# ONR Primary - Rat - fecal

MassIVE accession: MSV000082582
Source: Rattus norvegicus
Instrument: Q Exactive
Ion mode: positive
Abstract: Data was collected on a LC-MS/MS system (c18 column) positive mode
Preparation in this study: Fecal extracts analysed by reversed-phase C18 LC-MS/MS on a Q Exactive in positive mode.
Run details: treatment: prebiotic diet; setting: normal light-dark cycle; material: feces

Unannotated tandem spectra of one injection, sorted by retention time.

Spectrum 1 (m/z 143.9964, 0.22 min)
84.012 = 2
84.081 = 3
84.960 = 100
102.022 = 11
102.970 = 16
120.032 = 3
120.981 = 4

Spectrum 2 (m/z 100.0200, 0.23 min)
55.055 = 4
56.050 = 6
56.965 = 10
58.954 = 4
58.998 = 74
59.999 = 4
77.009 = 49
82.014 = 100
83.015 = 4
95.019 = 9

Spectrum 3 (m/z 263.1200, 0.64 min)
53.941 = 5
73.011 = 6
99.044 = 10
168.103 = 6
204.077 = 100
221.103 = 13
244.098 = 7
246.113 = 31

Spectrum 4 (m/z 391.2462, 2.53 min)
70.065 = 10
84.081 = 14
88.094 = 7
94.916 = 7
104.053 = 12
216.189 = 8
381.134 = 8
391.249 = 100

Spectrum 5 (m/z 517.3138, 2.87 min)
86.097 = 100
175.853 = 47
194.879 = 48
240.158 = 56
503.548 = 59

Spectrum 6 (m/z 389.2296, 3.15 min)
55.975 = 4
180.102 = 41
181.105 = 10
185.133 = 6
208.097 = 89
209.101 = 12
272.055 = 7
389.235 = 100

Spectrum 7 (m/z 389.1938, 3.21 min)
50.942 = 2
164.071 = 3
371.184 = 11
371.226 = 3
389.191 = 100

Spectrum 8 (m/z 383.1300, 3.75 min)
83.086 = 3
95.085 = 4
116.071 = 4
159.117 = 3
165.019 = 10
183.029 = 6
269.081 = 16
273.160 = 7
301.155 = 100
302.158 = 14

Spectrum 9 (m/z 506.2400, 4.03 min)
171.092 = 20
383.188 = 9
401.203 = 13
419.211 = 6
437.222 = 10
465.214 = 19
483.227 = 100
484.230 = 13
487.304 = 5
501.236 = 6

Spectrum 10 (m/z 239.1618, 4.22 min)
95.086 = 4
133.101 = 6
155.087 = 4
169.103 = 6
175.113 = 4
183.117 = 7
190.876 = 4
197.132 = 7
221.153 = 7
239.161 = 100

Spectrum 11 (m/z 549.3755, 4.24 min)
126.092 = 5
180.102 = 7
301.191 = 64
302.193 = 6
419.791 = 5
424.261 = 33
426.275 = 11
472.221 = 5
493.596 = 5
549.369 = 100

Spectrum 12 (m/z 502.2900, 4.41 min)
81.070 = 3
81.885 = 3
109.101 = 4
140.069 = 10
173.133 = 3
254.998 = 3
277.119 = 4
327.019 = 3
336.201 = 3
502.296 = 100
